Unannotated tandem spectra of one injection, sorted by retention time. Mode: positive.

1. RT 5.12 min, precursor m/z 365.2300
{"mz": [69.045, 281.083, 283.099, 284.102, 299.094, 301.109, 302.114, 315.125, 323.153, 324.125, 325.129, 325.168, 341.165, 342.113, 365.231], "intensity": [2, 7, 60, 6, 4, 100, 10, 5, 5, 34, 6, 3, 3, 12, 42]}

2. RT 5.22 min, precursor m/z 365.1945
{"mz": [57.070, 69.045, 81.070, 140.045, 188.919, 206.929, 283.099, 301.109, 323.151, 331.211, 347.181, 365.192], "intensity": [9, 18, 10, 12, 11, 11, 12, 20, 33, 10, 12, 100]}

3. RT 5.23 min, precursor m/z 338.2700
{"mz": [183.839, 232.929, 241.112, 250.940, 267.128, 279.127, 297.137, 315.148, 320.154, 333.158, 338.268], "intensity": [1, 1, 1, 1, 2, 4, 14, 17, 4, 17, 100]}

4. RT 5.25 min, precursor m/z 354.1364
{"mz": [218.869, 239.072, 248.901, 257.083, 258.862, 265.089, 265.177, 266.179, 277.088, 283.099, 295.099, 306.116, 308.900, 313.109, 331.120, 335.219, 336.123, 354.135], "intensity": [14, 13, 7, 56, 12, 13, 40, 6, 12, 41, 43, 7, 21, 76, 100, 6, 20, 40]}

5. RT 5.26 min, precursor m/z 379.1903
{"mz": [241.111, 267.126, 279.127, 297.137, 298.140, 315.147, 316.152, 320.153, 333.158, 334.162, 338.164, 347.174, 356.175], "intensity": [5, 8, 9, 43, 3, 100, 9, 4, 93, 8, 26, 6, 19]}

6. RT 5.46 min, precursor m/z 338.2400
{"mz": [69.045, 76.112, 84.960, 93.070, 95.085, 99.073, 175.926, 232.927, 236.240, 250.847, 250.937], "intensity": [48, 36, 56, 51, 47, 42, 43, 100, 41, 44, 42]}

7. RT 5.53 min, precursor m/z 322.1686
{"mz": [69.070, 81.070, 90.878, 95.085, 123.081, 128.904, 165.091, 194.969, 281.142, 293.920, 299.152, 300.156, 304.227, 308.045, 313.170, 317.163, 322.169], "intensity": [3, 4, 2, 4, 3, 2, 4, 3, 23, 3, 100, 6, 3, 3, 4, 29, 32]}

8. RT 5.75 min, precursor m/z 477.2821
{"mz": [58.023, 80.920, 139.900, 188.202, 233.024, 250.178, 293.926, 410.930, 421.823, 437.191, 477.281], "intensity": [5, 7, 8, 8, 7, 30, 7, 9, 7, 14, 100]}

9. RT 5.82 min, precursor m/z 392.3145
{"mz": [114.082, 118.871, 150.180, 161.954, 190.865, 225.921, 254.997, 351.184, 355.305, 369.194, 380.049, 392.313], "intensity": [4, 3, 4, 4, 3, 4, 3, 17, 4, 14, 4, 100]}

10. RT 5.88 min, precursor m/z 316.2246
{"mz": [57.070, 81.070, 93.070, 95.085, 109.101, 210.103, 229.073, 316.225], "intensity": [2, 4, 3, 3, 3, 2, 2, 100]}

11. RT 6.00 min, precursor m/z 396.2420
{"mz": [93.131, 319.193, 337.204, 355.216, 356.219, 373.226, 378.234, 379.314, 396.241], "intensity": [3, 5, 21, 100, 4, 53, 4, 15, 29]}

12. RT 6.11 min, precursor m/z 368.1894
{"mz": [148.969, 151.036, 183.062, 279.155, 303.103, 305.119, 307.134, 309.151, 310.156, 325.146, 327.161, 341.179, 348.162, 350.179, 351.180], "intensity": [3, 3, 3, 3, 3, 3, 42, 100, 4, 4, 47, 3, 3, 37, 2]}

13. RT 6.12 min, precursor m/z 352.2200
{"mz": [81.070, 83.085, 95.086, 109.102, 125.020, 195.063, 263.161, 265.179, 277.178, 293.179, 311.157, 311.189, 312.194, 329.140, 329.200, 334.204, 335.257, 352.217], "intensity": [5, 4, 5, 3, 5, 7, 15, 4, 7, 46, 6, 100, 13, 15, 56, 21, 4, 53]}

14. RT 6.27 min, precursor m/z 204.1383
{"mz": [72.937, 90.948, 113.964, 121.958, 127.979, 131.974, 139.982, 154.990, 204.139], "intensity": [7, 2, 100, 11, 3, 30, 3, 30, 32]}

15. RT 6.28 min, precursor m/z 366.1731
{"mz": [72.938, 105.135, 111.913, 180.175, 257.035, 269.085, 323.131, 325.145, 326.148, 341.142, 343.157, 344.161, 357.176, 366.173], "intensity": [3, 2, 2, 2, 3, 2, 25, 97, 3, 4, 100, 4, 5, 58]}

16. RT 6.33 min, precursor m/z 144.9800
{"mz": [62.929, 81.014, 103.956, 121.966, 122.019, 135.982, 144.982], "intensity": [22, 2, 14, 100, 6, 3, 23]}

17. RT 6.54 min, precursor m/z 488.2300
{"mz": [94.890, 125.085, 383.158, 401.166, 419.178, 424.185, 437.186, 442.195], "intensity": [5, 5, 10, 87, 100, 10, 8, 25]}

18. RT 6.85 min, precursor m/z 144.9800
{"mz": [62.929, 103.955, 121.966, 122.019, 135.982, 144.982], "intensity": [21, 16, 100, 2, 2, 17]}

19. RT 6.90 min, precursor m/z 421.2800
{"mz": [321.210, 322.214, 339.221, 340.224, 357.231, 358.235, 362.236, 371.246, 375.243, 380.247, 381.250, 398.259], "intensity": [51, 4, 100, 6, 85, 7, 16, 3, 15, 32, 4, 4]}

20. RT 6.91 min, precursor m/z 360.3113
{"mz": [66.928, 71.945, 109.101, 164.932, 191.180, 255.016, 255.128, 273.136, 295.737, 297.172, 319.224, 320.226], "intensity": [4, 5, 5, 5, 5, 5, 10, 6, 5, 7, 100, 9]}

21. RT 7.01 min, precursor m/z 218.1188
{"mz": [53.048, 58.079, 70.917, 91.938, 93.070, 121.101, 131.895, 134.954, 135.926, 152.965, 153.937, 171.947, 175.981, 176.082, 176.953], "intensity": [4, 4, 4, 5, 4, 6, 4, 9, 76, 20, 100, 5, 5, 5, 55]}

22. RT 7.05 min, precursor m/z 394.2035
{"mz": [57.071, 70.958, 71.086, 72.938, 81.070, 89.060, 90.947, 95.085, 233.046, 335.165, 351.161, 353.177, 354.181, 369.173, 371.188, 372.192, 385.206, 394.204], "intensity": [2, 2, 4, 3, 3, 3, 2, 2, 2, 4, 29, 100, 14, 3, 98, 13, 4, 58]}

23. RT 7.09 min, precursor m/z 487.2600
{"mz": [183.181, 266.317, 319.671, 449.287, 450.293, 451.293, 487.266], "intensity": [7, 6, 6, 100, 50, 9, 27]}

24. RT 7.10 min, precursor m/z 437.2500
{"mz": [72.937, 155.032, 187.026, 333.151, 335.167, 337.182, 338.185, 353.177, 354.181, 355.193, 356.196, 369.210, 373.188, 376.192, 378.210, 379.215, 396.211, 397.177], "intensity": [4, 2, 6, 7, 28, 100, 10, 4, 4, 73, 8, 5, 9, 4, 46, 7, 7, 4]}

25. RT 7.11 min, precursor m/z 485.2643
{"mz": [59.050, 95.086, 449.287, 450.288, 485.265], "intensity": [3, 3, 100, 10, 18]}

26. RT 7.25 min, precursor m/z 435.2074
{"mz": [351.160, 353.177, 354.184, 369.172, 370.191, 371.188, 371.236, 372.193, 385.203, 385.877, 394.204, 395.209, 412.191], "intensity": [20, 82, 2, 14, 3, 100, 3, 4, 3, 2, 54, 3, 19]}

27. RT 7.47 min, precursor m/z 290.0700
{"mz": [105.887, 109.101, 125.997, 147.116, 150.993, 151.123, 161.942, 163.018, 166.970, 173.183, 183.071, 222.000, 242.247, 265.043, 267.058], "intensity": [5, 5, 9, 6, 6, 5, 6, 12, 8, 5, 5, 7, 6, 33, 100]}

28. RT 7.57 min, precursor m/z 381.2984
{"mz": [129.048, 145.043, 155.090, 354.413, 363.323, 381.293], "intensity": [71, 52, 8, 10, 31, 100]}

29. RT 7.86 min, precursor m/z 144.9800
{"mz": [62.929, 103.956, 121.966, 131.962, 144.982], "intensity": [23, 22, 100, 2, 15]}

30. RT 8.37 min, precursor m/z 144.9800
{"mz": [62.930, 103.956, 121.966, 131.962, 144.982], "intensity": [23, 23, 100, 3, 14]}

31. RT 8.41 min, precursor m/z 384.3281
{"mz": [78.095, 80.948, 92.053, 168.069, 384.329], "intensity": [3, 13, 13, 3, 100]}

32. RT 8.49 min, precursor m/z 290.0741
{"mz": [69.942, 78.912, 121.966, 124.088, 125.997, 139.922, 151.123, 163.018, 166.970, 222.001, 242.249, 265.044, 267.058, 288.056, 290.074], "intensity": [3, 3, 5, 3, 7, 7, 6, 14, 6, 6, 3, 20, 100, 4, 47]}

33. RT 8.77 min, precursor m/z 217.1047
{"mz": [80.948, 92.900, 133.930, 134.071, 134.954, 135.926, 151.940, 152.938, 153.937, 171.947, 174.103, 174.955, 175.098, 175.956, 176.081, 176.953, 199.098, 217.105], "intensity": [3, 1, 11, 2, 2, 34, 16, 2, 41, 3, 1, 9, 5, 1, 2, 21, 1, 100]}

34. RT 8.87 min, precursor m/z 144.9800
{"mz": [62.929, 103.956, 121.966, 131.962, 144.982], "intensity": [23, 25, 100, 3, 14]}

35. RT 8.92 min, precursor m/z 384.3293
{"mz": [80.948, 92.053, 96.861, 106.848, 115.904, 121.062, 121.129, 156.066, 163.908, 269.819, 337.895, 384.329], "intensity": [7, 14, 1, 1, 1, 1, 1, 1, 1, 1, 3, 100]}

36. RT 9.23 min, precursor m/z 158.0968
{"mz": [57.070, 62.929, 72.045, 74.938, 76.933, 94.944, 100.076, 102.091, 103.955, 115.964, 117.065, 117.959, 121.966, 131.975, 135.970, 135.982, 144.982, 158.096], "intensity": [6, 3, 1, 3, 6, 1, 2, 28, 1, 5, 1, 22, 7, 1, 6, 11, 1, 100]}

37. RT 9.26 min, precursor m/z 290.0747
{"mz": [62.929, 121.912, 121.966, 125.998, 139.923, 144.983, 149.014, 150.993, 163.018, 166.970, 174.926, 222.002, 243.086, 265.044, 267.058, 268.062, 290.074], "intensity": [6, 5, 48, 8, 4, 6, 7, 4, 9, 9, 5, 6, 5, 29, 100, 5, 63]}

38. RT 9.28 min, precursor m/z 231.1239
{"mz": [59.050, 107.060, 120.966, 124.088, 148.087, 149.071, 149.082, 150.077, 172.087, 189.076, 189.115, 190.097, 203.153, 214.098, 231.121], "intensity": [7, 8, 6, 6, 65, 14, 25, 9, 9, 8, 43, 28, 7, 11, 100]}

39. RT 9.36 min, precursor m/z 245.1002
{"mz": [116.952, 128.025, 134.057, 163.098, 180.957, 187.899, 204.113, 240.144, 245.100], "intensity": [6, 5, 5, 9, 5, 5, 5, 6, 100]}

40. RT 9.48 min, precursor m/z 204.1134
{"mz": [72.937, 113.964, 114.965, 116.053, 127.979, 131.974, 154.990, 163.098, 164.082], "intensity": [8, 100, 2, 4, 3, 31, 32, 4, 3]}

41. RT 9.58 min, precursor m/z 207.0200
{"mz": [115.964, 116.972, 129.980, 133.975, 148.087, 156.991, 165.113, 165.991, 184.001, 207.018], "intensity": [100, 5, 3, 22, 2, 22, 5, 7, 10, 6]}

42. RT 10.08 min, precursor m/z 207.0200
{"mz": [115.964, 116.972, 129.980, 133.975, 138.980, 156.991, 165.991, 184.001, 207.018], "intensity": [100, 4, 3, 21, 2, 23, 7, 10, 6]}

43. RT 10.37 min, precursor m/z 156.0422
{"mz": [72.937, 73.954, 74.097, 74.938, 91.001, 91.964, 92.948, 100.006, 113.964, 114.016, 114.091, 114.980, 115.964, 121.956, 130.063, 132.991, 133.975, 156.042], "intensity": [2, 5, 17, 14, 14, 3, 2, 3, 5, 8, 3, 2, 43, 2, 12, 6, 10, 100]}

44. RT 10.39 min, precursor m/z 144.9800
{"mz": [62.929, 103.956, 121.966, 144.982], "intensity": [20, 16, 100, 19]}

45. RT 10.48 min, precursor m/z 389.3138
{"mz": [115.964, 133.975, 156.991, 190.973, 233.214, 343.988, 348.990, 389.313], "intensity": [71, 11, 8, 6, 6, 6, 8, 100]}

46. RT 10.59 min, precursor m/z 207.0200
{"mz": [115.964, 116.972, 129.980, 133.975, 138.980, 156.991, 165.991, 184.002, 207.018], "intensity": [100, 4, 3, 21, 2, 23, 6, 8, 5]}

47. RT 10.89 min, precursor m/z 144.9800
{"mz": [62.929, 103.956, 121.966, 144.982], "intensity": [23, 18, 100, 19]}

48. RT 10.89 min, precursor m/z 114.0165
{"mz": [69.045, 69.070, 72.081, 74.097, 86.071, 96.081], "intensity": [47, 56, 49, 100, 43, 56]}

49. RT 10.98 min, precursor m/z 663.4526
{"mz": [57.070, 59.050, 80.009, 112.127, 116.892, 233.281, 327.078, 383.140, 439.204, 495.265, 551.327, 607.389, 614.390], "intensity": [25, 16, 5, 6, 6, 6, 32, 43, 58, 100, 47, 12, 8]}

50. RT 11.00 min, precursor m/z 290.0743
{"mz": [121.967, 125.997, 150.992, 154.930, 163.019, 265.043, 267.058, 290.076], "intensity": [13, 11, 8, 8, 7, 17, 100, 56]}

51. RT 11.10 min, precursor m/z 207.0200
{"mz": [115.964, 116.972, 129.979, 133.975, 138.980, 156.991, 165.991, 184.001, 207.018], "intensity": [100, 4, 3, 21, 2, 21, 6, 8, 6]}

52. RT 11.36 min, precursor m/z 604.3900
{"mz": [51.031, 51.941, 63.883, 87.044, 115.964, 177.127, 207.101, 263.164, 267.061, 324.072], "intensity": [6, 6, 6, 38, 19, 100, 59, 51, 7, 9]}

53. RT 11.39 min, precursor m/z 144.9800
{"mz": [62.929, 103.955, 121.966, 131.962, 144.982], "intensity": [23, 20, 100, 2, 17]}

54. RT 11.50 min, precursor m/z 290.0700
{"mz": [90.079, 125.997, 151.123, 163.018, 222.002, 265.042, 267.058, 288.058, 290.073], "intensity": [5, 6, 6, 22, 9, 24, 100, 7, 45]}

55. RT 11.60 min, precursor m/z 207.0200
{"mz": [115.964, 116.972, 129.980, 133.975, 138.980, 156.991, 165.991, 184.001, 207.018], "intensity": [100, 4, 3, 21, 2, 22, 7, 8, 5]}

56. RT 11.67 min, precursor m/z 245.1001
{"mz": [59.930, 100.114, 100.957, 107.940, 114.956, 116.952, 118.967, 130.955, 134.962, 162.066, 162.944, 180.955, 198.966, 203.092, 203.971, 204.112, 222.011, 245.100], "intensity": [4, 4, 4, 3, 3, 85, 7, 7, 26, 5, 7, 100, 12, 5, 51, 4, 4, 98]}

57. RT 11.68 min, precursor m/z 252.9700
{"mz": [79.084, 97.927, 110.071, 111.891, 115.964, 120.018, 133.975, 149.129, 156.991, 229.014, 229.959, 230.012, 231.012], "intensity": [3, 3, 3, 4, 45, 3, 7, 3, 13, 100, 4, 27, 28]}

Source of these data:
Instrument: Q Exactive
Study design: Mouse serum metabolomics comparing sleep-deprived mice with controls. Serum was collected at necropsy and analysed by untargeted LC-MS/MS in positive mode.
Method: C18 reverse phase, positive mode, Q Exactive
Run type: blank
Dataset: ONR Primary - plasma
